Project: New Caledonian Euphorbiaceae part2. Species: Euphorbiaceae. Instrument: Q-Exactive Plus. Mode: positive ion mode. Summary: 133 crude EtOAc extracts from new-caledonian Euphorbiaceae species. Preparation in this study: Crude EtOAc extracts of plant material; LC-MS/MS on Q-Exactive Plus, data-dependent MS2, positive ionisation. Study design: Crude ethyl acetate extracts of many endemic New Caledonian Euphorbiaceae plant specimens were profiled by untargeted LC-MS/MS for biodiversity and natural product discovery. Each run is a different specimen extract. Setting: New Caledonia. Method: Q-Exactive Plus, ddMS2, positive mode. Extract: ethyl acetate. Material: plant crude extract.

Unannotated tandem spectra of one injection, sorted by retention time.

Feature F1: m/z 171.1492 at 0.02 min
peaks <- data.frame(mz = c(89.0715, 171.1494, 72.0450, 83.0859, 55.0548),
  intensity = c(1000, 803, 655, 209, 48))

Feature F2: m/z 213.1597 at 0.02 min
peaks <- data.frame(mz = c(88.0762, 213.1594, 114.0553, 69.0703),
  intensity = c(1000, 124, 61, 32))

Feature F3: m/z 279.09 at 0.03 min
peaks <- data.frame(mz = c(149.0234, 279.0932, 219.0570, 57.0705, 71.0862, 150.0271, 65.9394),
  intensity = c(1000, 484, 117, 98, 93, 78, 40))

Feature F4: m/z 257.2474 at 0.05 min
peaks <- data.frame(mz = c(63.9894, 57.0705, 71.0863),
  intensity = c(1000, 97, 55))

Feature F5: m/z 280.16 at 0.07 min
peaks <- data.frame(mz = c(149.0234, 150.0269, 57.0706, 219.0574, 164.9990),
  intensity = c(1000, 184, 51, 46, 34))

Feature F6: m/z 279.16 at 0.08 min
peaks <- data.frame(mz = c(149.0233, 219.0566, 71.0862, 57.0706, 150.0265),
  intensity = c(1000, 105, 79, 69, 33))

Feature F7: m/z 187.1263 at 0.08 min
peaks <- data.frame(mz = c(88.0221, 83.0860, 187.1259, 81.0388, 134.9359),
  intensity = c(1000, 292, 117, 52, 46))

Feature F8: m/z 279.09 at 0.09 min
peaks <- data.frame(mz = c(149.0234, 279.0929, 219.0570, 57.0705, 150.0269, 71.0860, 201.0463),
  intensity = c(1000, 380, 89, 69, 61, 59, 32))

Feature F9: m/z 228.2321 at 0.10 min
peaks <- data.frame(mz = c(228.2321, 65.0572, 65.0535, 96.7735, 60.1794, 75.1962, 55.8047),
  intensity = c(1000, 174, 105, 59, 40, 39, 37))

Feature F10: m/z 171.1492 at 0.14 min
peaks <- data.frame(mz = c(89.0714, 171.1492, 72.0450, 83.0859, 55.0548),
  intensity = c(1000, 779, 704, 207, 34))

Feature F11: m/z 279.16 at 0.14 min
peaks <- data.frame(mz = c(149.0233, 219.0570, 150.0271, 57.0705),
  intensity = c(1000, 104, 74, 63))

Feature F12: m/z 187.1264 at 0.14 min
peaks <- data.frame(mz = c(88.0221, 187.1261, 83.0861, 65.9403, 65.9358),
  intensity = c(1000, 225, 118, 82, 58))

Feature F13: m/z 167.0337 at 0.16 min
peaks <- data.frame(mz = c(149.0234, 79.0547, 107.0861, 135.9498, 87.0129, 138.9972),
  intensity = c(1000, 86, 48, 46, 44, 37))

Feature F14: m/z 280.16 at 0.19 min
peaks <- data.frame(mz = c(149.0234, 150.0269, 65.9418, 57.0706, 65.9385, 219.0576, 51.9013, 65.9453, 124.1685),
  intensity = c(1000, 187, 80, 58, 49, 40, 35, 34, 32))

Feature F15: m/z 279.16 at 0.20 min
peaks <- data.frame(mz = c(149.0234, 219.0581, 57.0707, 150.0271, 71.0861),
  intensity = c(1000, 89, 75, 75, 31))

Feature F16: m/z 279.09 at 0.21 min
peaks <- data.frame(mz = c(149.0234, 279.0936, 219.0572, 150.0266, 57.0706, 65.9391, 65.9421, 201.0464, 71.0863),
  intensity = c(1000, 501, 133, 74, 43, 38, 36, 36, 35))

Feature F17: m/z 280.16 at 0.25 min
peaks <- data.frame(mz = c(149.0233, 57.0706, 150.0267, 65.9408, 219.0568, 71.0861, 65.9438, 203.0406, 215.0855, 225.1366, 222.8996),
  intensity = c(1000, 70, 64, 54, 53, 45, 37, 32, 32, 31, 31))

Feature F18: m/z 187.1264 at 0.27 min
peaks <- data.frame(mz = c(88.0220, 83.0860, 187.1264, 167.2017, 60.9085),
  intensity = c(1000, 305, 258, 56, 48))

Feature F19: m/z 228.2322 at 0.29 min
peaks <- data.frame(mz = c(228.2322, 88.0763, 69.0701, 103.9502, 66.0001, 130.0324, 205.0853),
  intensity = c(1000, 125, 37, 34, 33, 32, 30))

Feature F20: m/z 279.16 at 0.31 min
peaks <- data.frame(mz = c(149.0235, 219.0567, 150.0266, 71.0860),
  intensity = c(1000, 107, 41, 38))

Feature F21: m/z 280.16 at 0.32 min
peaks <- data.frame(mz = c(149.0234, 219.0570, 150.0268, 57.0705, 65.9411, 71.0862, 220.0612, 193.1475),
  intensity = c(1000, 60, 59, 57, 47, 47, 31, 30))

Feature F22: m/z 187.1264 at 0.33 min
peaks <- data.frame(mz = c(88.0220, 187.1261, 83.0862),
  intensity = c(1000, 264, 233))

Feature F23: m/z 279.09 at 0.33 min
peaks <- data.frame(mz = c(149.0234, 279.0932, 57.0705, 219.0573, 150.0267, 201.0454),
  intensity = c(1000, 555, 113, 59, 51, 32))

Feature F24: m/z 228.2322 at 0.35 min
peaks <- data.frame(mz = c(228.2321, 88.0761, 69.0393, 133.8984),
  intensity = c(1000, 80, 47, 46))

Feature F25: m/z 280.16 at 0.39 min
peaks <- data.frame(mz = c(149.0234, 150.0269, 65.9399, 57.0705, 71.0862, 65.9429, 65.9363, 219.0568, 214.9395, 152.8732),
  intensity = c(1000, 157, 78, 49, 47, 42, 40, 39, 33, 31))

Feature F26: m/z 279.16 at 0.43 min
peaks <- data.frame(mz = c(149.0234, 219.0573, 150.0270, 71.0863, 57.0706),
  intensity = c(1000, 106, 100, 74, 34))

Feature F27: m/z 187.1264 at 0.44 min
peaks <- data.frame(mz = c(88.0221, 187.1262, 83.0860, 81.0323),
  intensity = c(1000, 247, 109, 43))

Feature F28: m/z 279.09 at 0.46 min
peaks <- data.frame(mz = c(149.0234, 279.0934, 219.0571, 150.0266, 57.0706, 71.0860, 201.0474),
  intensity = c(1000, 512, 111, 71, 38, 37, 34))

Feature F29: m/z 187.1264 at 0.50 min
peaks <- data.frame(mz = c(88.0220, 65.0543, 83.0861, 187.1272),
  intensity = c(1000, 383, 360, 226))

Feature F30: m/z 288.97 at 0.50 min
peaks <- data.frame(mz = c(63.9926, 176.9586, 139.0054, 141.0030, 174.9607, 77.9899, 121.1039),
  intensity = c(1000, 253, 110, 97, 69, 57, 53))

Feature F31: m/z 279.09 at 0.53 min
peaks <- data.frame(mz = c(149.0234, 279.0933, 219.0571, 71.0860, 150.0265),
  intensity = c(1000, 398, 104, 88, 34))

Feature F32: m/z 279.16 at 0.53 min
peaks <- data.frame(mz = c(149.0234, 219.0570, 150.0267, 57.0706, 201.0473, 71.0860),
  intensity = c(1000, 136, 91, 46, 38, 37))

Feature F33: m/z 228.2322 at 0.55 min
peaks <- data.frame(mz = c(228.2319, 88.0762, 57.0705, 79.0686, 130.0323),
  intensity = c(1000, 68, 56, 51, 49))

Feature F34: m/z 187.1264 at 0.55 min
peaks <- data.frame(mz = c(88.0220, 187.1264, 83.0859),
  intensity = c(1000, 327, 188))

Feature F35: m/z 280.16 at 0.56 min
peaks <- data.frame(mz = c(149.0234, 150.0267, 219.0571, 65.9409, 65.9378, 71.0864, 57.0706, 272.9080),
  intensity = c(1000, 148, 62, 62, 49, 48, 44, 37))

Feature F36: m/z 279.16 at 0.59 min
peaks <- data.frame(mz = c(149.0234, 219.0574, 150.0262, 57.0706, 71.0862),
  intensity = c(1000, 107, 78, 40, 33))

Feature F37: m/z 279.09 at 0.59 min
peaks <- data.frame(mz = c(149.0233, 279.0936, 219.0577, 71.0862, 57.0706),
  intensity = c(1000, 427, 151, 43, 41))

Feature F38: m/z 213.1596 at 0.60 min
peaks <- data.frame(mz = c(88.0762, 213.1595, 114.0553, 131.0812),
  intensity = c(1000, 165, 39, 38))

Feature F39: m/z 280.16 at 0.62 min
peaks <- data.frame(mz = c(149.0235, 150.0262, 65.9423, 65.9392, 71.0861, 219.0569, 57.0705),
  intensity = c(1000, 123, 54, 47, 40, 34, 31))

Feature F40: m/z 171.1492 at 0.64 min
peaks <- data.frame(mz = c(89.0714, 171.1493, 72.0450, 83.0861, 69.0704),
  intensity = c(1000, 735, 675, 190, 37))

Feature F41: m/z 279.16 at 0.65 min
peaks <- data.frame(mz = c(149.0234, 219.0571, 71.0860, 57.0706, 150.0265),
  intensity = c(1000, 107, 74, 35, 35))

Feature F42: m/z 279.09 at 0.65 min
peaks <- data.frame(mz = c(149.0234, 279.0931, 219.0574, 150.0267, 57.0707, 71.0862),
  intensity = c(1000, 490, 111, 73, 70, 59))

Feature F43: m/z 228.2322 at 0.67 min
peaks <- data.frame(mz = c(228.2319, 88.0761, 116.1070, 130.0314, 182.1973, 121.8450, 79.0129),
  intensity = c(1000, 77, 57, 42, 42, 42, 39))

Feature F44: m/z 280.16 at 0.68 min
peaks <- data.frame(mz = c(149.0233, 150.0266, 219.0575, 65.9392, 57.0705, 201.0470, 71.0862, 65.9343),
  intensity = c(1000, 191, 71, 60, 53, 51, 48, 31))

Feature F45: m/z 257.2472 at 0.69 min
peaks <- data.frame(mz = c(63.9878, 57.0706, 68.9316),
  intensity = c(1000, 94, 51))

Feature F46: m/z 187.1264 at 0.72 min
peaks <- data.frame(mz = c(88.0220, 83.0858, 187.1261, 89.9933, 115.8504),
  intensity = c(1000, 228, 93, 47, 46))

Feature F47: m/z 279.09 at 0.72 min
peaks <- data.frame(mz = c(149.0234, 279.0933, 219.0567, 57.0705, 150.0269, 201.0469),
  intensity = c(1000, 385, 125, 73, 41, 35))

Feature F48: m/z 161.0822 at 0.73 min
peaks <- data.frame(mz = c(161.0821, 120.0558, 93.0452, 68.0500, 121.0636, 96.0446, 134.0709, 119.0605, 95.0606, 105.0702, 105.0452, 133.0651, 67.0296, 119.0857),
  intensity = c(1000, 710, 610, 382, 381, 267, 259, 130, 119, 106, 92, 92, 91, 89))

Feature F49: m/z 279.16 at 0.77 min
peaks <- data.frame(mz = c(149.0234, 219.0571, 150.0269, 57.0706, 71.0861),
  intensity = c(1000, 92, 66, 39, 37))

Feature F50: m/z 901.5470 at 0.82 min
peaks <- data.frame(mz = c(545.2178, 573.2125, 517.2230, 546.2206, 499.2121, 529.2230, 605.2377, 518.2269, 574.2164, 555.2039, 500.2222, 535.2333, 530.2253, 501.2349),
  intensity = c(1000, 280, 275, 257, 247, 233, 114, 97, 82, 73, 61, 60, 59, 56))

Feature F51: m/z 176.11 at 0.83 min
peaks <- data.frame(mz = c(134.9560, 150.9510, 132.9608, 116.9720, 79.0217, 152.9663, 61.0113, 148.9555, 122.9410, 153.9590, 72.9376, 143.9411, 150.9696, 168.9614),
  intensity = c(1000, 685, 454, 392, 381, 301, 293, 290, 240, 223, 130, 119, 117, 101))

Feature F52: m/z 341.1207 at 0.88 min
peaks <- data.frame(mz = c(205.0471, 341.1207, 266.0759, 150.9512, 206.0508, 224.8965, 226.8941, 208.8824, 134.9561, 61.0113, 267.0807, 249.0728, 178.9464, 218.8676),
  intensity = c(1000, 533, 336, 85, 69, 67, 61, 60, 58, 52, 51, 40, 37, 36))

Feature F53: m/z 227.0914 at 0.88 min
peaks <- data.frame(mz = c(167.0703, 177.0546, 149.0598, 121.0650, 168.0736, 137.0598, 167.0040, 131.0493, 159.0441, 103.0546, 61.0114),
  intensity = c(1000, 230, 156, 113, 93, 64, 58, 54, 50, 34, 31))

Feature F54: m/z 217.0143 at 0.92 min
peaks <- data.frame(mz = c(157.0110, 61.0113, 139.0003, 217.0142),
  intensity = c(1000, 111, 80, 37))

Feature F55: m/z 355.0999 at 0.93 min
peaks <- data.frame(mz = c(192.0394, 355.0995, 193.0472, 73.0473, 185.0422, 91.0580, 285.0075, 61.0113, 65.9366, 324.0784, 79.0219, 177.0153, 65.9395, 192.8936),
  intensity = c(1000, 445, 363, 174, 165, 161, 99, 90, 82, 81, 75, 62, 60, 59))

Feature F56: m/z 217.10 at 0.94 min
peaks <- data.frame(mz = c(157.0109, 61.0113, 139.0002),
  intensity = c(1000, 111, 75))

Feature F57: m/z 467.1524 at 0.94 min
peaks <- data.frame(mz = c(467.1524, 393.1151, 449.6946, 213.9120),
  intensity = c(1000, 102, 24, 21))

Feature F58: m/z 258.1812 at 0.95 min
peaks <- data.frame(mz = c(114.0916, 96.0812, 128.0707, 115.0949, 224.1280, 206.1175, 131.1180, 100.0761, 111.0443, 72.0814, 241.1545, 213.1597),
  intensity = c(1000, 135, 123, 114, 74, 73, 70, 65, 48, 34, 34, 33))

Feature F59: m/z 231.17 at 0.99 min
peaks <- data.frame(mz = c(114.0916, 131.1179, 213.1596, 214.1437, 115.0949, 85.9801, 55.0549, 101.0601),
  intensity = c(1000, 196, 122, 59, 57, 56, 48, 41))

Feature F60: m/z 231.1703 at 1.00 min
peaks <- data.frame(mz = c(114.0916, 131.1180, 115.0949, 213.1597, 55.0550, 214.1433, 101.0601),
  intensity = c(1000, 190, 111, 103, 54, 52, 44))

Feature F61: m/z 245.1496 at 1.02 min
peaks <- data.frame(mz = c(114.0916, 100.0761, 210.1124, 96.0812, 185.9644, 114.0553, 167.9538, 115.0950, 182.1176, 97.0652, 72.0813, 131.1180, 87.0445, 115.0392),
  intensity = c(1000, 148, 117, 108, 98, 95, 77, 56, 53, 47, 44, 41, 38, 38))

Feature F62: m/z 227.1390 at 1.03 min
peaks <- data.frame(mz = c(114.0916, 96.0812, 114.0553, 72.0814, 69.0705, 97.0652, 71.0862, 182.1176, 210.1125, 126.0551, 86.0605, 200.1283, 115.0949),
  intensity = c(1000, 222, 184, 104, 101, 97, 82, 79, 75, 51, 44, 43, 42))

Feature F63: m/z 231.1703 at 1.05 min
peaks <- data.frame(mz = c(114.0916, 131.1179, 213.1597, 115.0949, 214.1438, 55.0549, 101.0600),
  intensity = c(1000, 190, 126, 63, 59, 48, 41))

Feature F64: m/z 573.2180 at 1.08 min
peaks <- data.frame(mz = c(97.0288, 109.0287, 133.0648, 187.0753, 127.0392, 109.0651, 149.0963, 191.0703, 81.0340, 85.0288, 97.0652, 207.1016, 193.0866, 99.0444),
  intensity = c(1000, 925, 503, 374, 331, 325, 324, 260, 257, 243, 219, 199, 188, 172))

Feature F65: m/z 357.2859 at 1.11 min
peaks <- data.frame(mz = c(227.1752, 114.0916, 244.2017, 357.2857, 131.1179, 340.2585, 209.1648, 96.0811, 339.2752, 322.2486, 228.1787, 226.1912, 341.2624, 245.2051),
  intensity = c(1000, 949, 572, 466, 331, 324, 235, 155, 137, 114, 96, 82, 66, 57))

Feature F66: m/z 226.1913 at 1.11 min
peaks <- data.frame(mz = c(226.1913, 96.0812, 114.0916, 209.1649, 113.1076, 69.0704, 166.0075, 167.0034, 64.0149, 97.0652, 165.0062, 115.0756, 79.0546, 107.0493),
  intensity = c(1000, 489, 430, 192, 141, 86, 60, 56, 52, 31, 28, 21, 20, 20))

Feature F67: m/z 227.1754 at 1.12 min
peaks <- data.frame(mz = c(227.1753, 96.0812, 114.0916, 209.1648, 113.1076, 69.0704, 167.0038, 97.0845, 97.0652, 79.0547, 115.0950, 115.0753, 210.1686),
  intensity = c(1000, 272, 186, 101, 49, 40, 22, 15, 14, 12, 10, 10, 9))

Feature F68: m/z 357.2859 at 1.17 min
peaks <- data.frame(mz = c(114.0916, 227.1754, 244.2019, 357.2859, 131.1180, 340.2586, 209.1649, 63.9196, 96.0812, 339.2746, 228.1789, 322.2482, 226.1916, 137.0600),
  intensity = c(1000, 991, 525, 435, 311, 283, 215, 154, 141, 98, 97, 97, 89, 80))

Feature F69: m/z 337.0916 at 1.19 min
peaks <- data.frame(mz = c(191.0702, 187.0388, 204.0417, 260.0677, 219.0652, 277.0711, 245.0446, 262.0470, 131.0491, 215.0700, 217.0500, 189.0550, 197.0594, 247.0967),
  intensity = c(1000, 694, 615, 608, 594, 593, 456, 449, 398, 353, 293, 284, 243, 221))

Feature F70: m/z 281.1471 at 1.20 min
peaks <- data.frame(mz = c(281.1471, 153.0998, 64.9928, 263.1249),
  intensity = c(1000, 213, 15, 10))

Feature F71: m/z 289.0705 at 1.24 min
peaks <- data.frame(mz = c(135.0441, 139.0390, 123.0442, 151.0390, 111.0444, 231.0652, 149.0234, 259.0602, 127.0391, 136.0473, 163.0388, 241.0498, 93.0340, 271.0602),
  intensity = c(1000, 408, 351, 287, 209, 208, 176, 73, 70, 69, 67, 51, 43, 42))

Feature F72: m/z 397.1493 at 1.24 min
peaks <- data.frame(mz = c(235.0600, 125.0233, 111.0446, 163.0754, 269.1170, 191.0701, 207.0653, 95.0497, 251.1069, 297.1127, 147.0808, 236.0640, 133.1012, 315.1228),
  intensity = c(1000, 157, 142, 140, 133, 123, 99, 97, 95, 92, 89, 88, 81, 81))

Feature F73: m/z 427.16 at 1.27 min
peaks <- data.frame(mz = c(123.0442, 95.0495, 201.0909, 139.0390, 229.0858, 173.0960, 185.0963, 175.0755, 111.0442, 225.0915, 161.0598, 159.0807, 147.0802, 183.0804),
  intensity = c(1000, 865, 665, 657, 623, 482, 421, 417, 400, 391, 390, 385, 370, 355))

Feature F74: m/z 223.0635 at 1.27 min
peaks <- data.frame(mz = c(119.0163, 87.0445, 105.0008, 62.0191, 55.0186, 77.0061, 137.0266, 71.9299, 88.0478, 120.0201),
  intensity = c(1000, 951, 708, 225, 165, 95, 53, 43, 35, 34))

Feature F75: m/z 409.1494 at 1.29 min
peaks <- data.frame(mz = c(185.0960, 173.0961, 201.0909, 229.0859, 161.0598, 157.1014, 211.0755, 123.0442, 213.0911, 225.0912, 111.0444, 163.0390, 135.0441, 267.1014),
  intensity = c(1000, 856, 756, 733, 712, 695, 682, 600, 554, 551, 547, 526, 512, 504))

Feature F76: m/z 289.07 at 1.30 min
peaks <- data.frame(mz = c(123.0442, 163.0390, 139.0390, 245.0443, 205.0495, 151.0390, 187.0390, 124.0464, 135.0441, 145.0285, 164.0421),
  intensity = c(1000, 390, 378, 123, 72, 64, 53, 50, 31, 30, 30))

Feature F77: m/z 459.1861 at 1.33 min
peaks <- data.frame(mz = c(133.0650, 239.1070, 89.0602, 111.0445, 285.1124, 59.0499, 211.1128, 267.1006, 175.0756, 313.1073, 193.0859, 197.0965, 203.0706, 147.0805),
  intensity = c(1000, 919, 711, 700, 699, 679, 664, 658, 643, 632, 583, 564, 515, 507))

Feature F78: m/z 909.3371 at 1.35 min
peaks <- data.frame(mz = c(481.1681, 451.1574, 482.1714, 452.1610, 139.0390),
  intensity = c(1000, 341, 173, 51, 49))

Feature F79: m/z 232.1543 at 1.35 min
peaks <- data.frame(mz = c(114.0916, 214.1438, 132.1020, 115.0949, 55.0550, 101.0601, 96.0812, 69.0705, 115.0757, 215.1471),
  intensity = c(1000, 270, 180, 59, 51, 50, 48, 37, 34, 33))

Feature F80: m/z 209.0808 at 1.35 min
peaks <- data.frame(mz = c(149.0598, 177.0547, 121.0650, 106.0417, 209.0805, 93.0340, 131.0493, 159.0441, 125.0599, 103.0546, 91.0547, 153.0909, 93.0704, 181.0862),
  intensity = c(1000, 982, 665, 426, 237, 208, 200, 183, 154, 131, 125, 122, 103, 97))

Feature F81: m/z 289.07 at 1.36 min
peaks <- data.frame(mz = c(123.0442, 163.0389, 139.0389, 205.0495, 245.0448, 151.0390, 187.0388, 124.0468, 135.0442, 145.0281),
  intensity = c(1000, 364, 313, 78, 78, 55, 51, 47, 42, 33))

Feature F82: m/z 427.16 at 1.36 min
peaks <- data.frame(mz = c(201.0909, 111.0443, 161.0598, 229.0857, 173.0961, 121.0648, 95.0496, 137.0597, 185.0960, 175.0755, 69.0341, 159.0804, 135.0442, 123.0442),
  intensity = c(1000, 987, 872, 804, 800, 676, 676, 648, 606, 593, 563, 548, 524, 520))

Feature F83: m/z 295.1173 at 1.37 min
peaks <- data.frame(mz = c(149.0961, 295.1179, 137.0596, 187.0753, 203.1067, 177.0910, 109.0651, 201.0908, 175.1115, 161.0962, 185.0961, 231.1023, 191.1073, 157.1011),
  intensity = c(1000, 731, 364, 317, 314, 293, 289, 271, 250, 245, 235, 216, 208, 205))

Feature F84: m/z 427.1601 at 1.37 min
peaks <- data.frame(mz = c(111.0444, 201.0912, 161.0598, 173.0963, 133.0649, 137.0598, 95.0496, 229.0860, 121.0651, 187.0755, 69.0342, 109.0651, 159.0806, 185.0962),
  intensity = c(1000, 999, 827, 756, 749, 670, 625, 625, 601, 544, 537, 506, 504, 497))

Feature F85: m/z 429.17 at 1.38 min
peaks <- data.frame(mz = c(111.0445, 202.0946, 161.0601, 95.0497, 230.0903, 137.0598, 201.0915, 121.0651, 69.0342, 133.0651, 173.0965, 174.0997, 123.0444, 135.0443),
  intensity = c(1000, 863, 772, 768, 697, 682, 679, 674, 671, 612, 537, 524, 502, 467))

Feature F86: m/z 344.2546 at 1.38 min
peaks <- data.frame(mz = c(114.0917, 227.1756, 131.1181, 326.2441, 244.2021, 228.1595, 327.2253, 96.0813, 115.0951),
  intensity = c(1000, 362, 198, 149, 127, 125, 104, 62, 48))

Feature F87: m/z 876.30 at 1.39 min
peaks <- data.frame(mz = c(449.1416, 450.1449, 451.1543),
  intensity = c(1000, 352, 100))

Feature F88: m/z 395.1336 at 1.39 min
peaks <- data.frame(mz = c(185.0961, 225.0925, 197.0962, 111.0443, 157.1012, 253.0864, 199.1116, 173.0962, 123.0443, 161.0596, 201.0909, 227.1064, 229.0858, 209.0964),
  intensity = c(1000, 869, 808, 748, 733, 733, 730, 726, 716, 707, 683, 650, 620, 585))

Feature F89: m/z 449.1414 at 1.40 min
peaks <- data.frame(mz = c(449.1418, 153.0185, 405.1516, 406.1548, 375.1040, 418.1202, 261.0760, 377.1188, 154.0216, 387.1410, 388.1466, 417.1134, 289.8450, 387.8762),
  intensity = c(1000, 96, 91, 55, 15, 14, 11, 11, 11, 10, 10, 8, 8, 8))

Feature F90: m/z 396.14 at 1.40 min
peaks <- data.frame(mz = c(185.0961, 225.0924, 197.0962, 199.1119, 157.1012, 201.0911, 253.0860, 111.0443, 123.0443, 229.0861, 161.0597, 95.0496, 243.1017, 173.0962),
  intensity = c(1000, 997, 875, 803, 777, 728, 707, 693, 681, 659, 639, 631, 605, 603))

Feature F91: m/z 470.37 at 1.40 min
peaks <- data.frame(mz = c(114.0916, 227.1753, 357.2859, 244.2018, 470.3699, 209.1649, 340.2589, 322.2489, 453.3436, 96.0812, 131.1180, 452.3596, 226.1914, 339.2755),
  intensity = c(1000, 863, 512, 495, 494, 464, 419, 370, 279, 213, 203, 193, 192, 132))
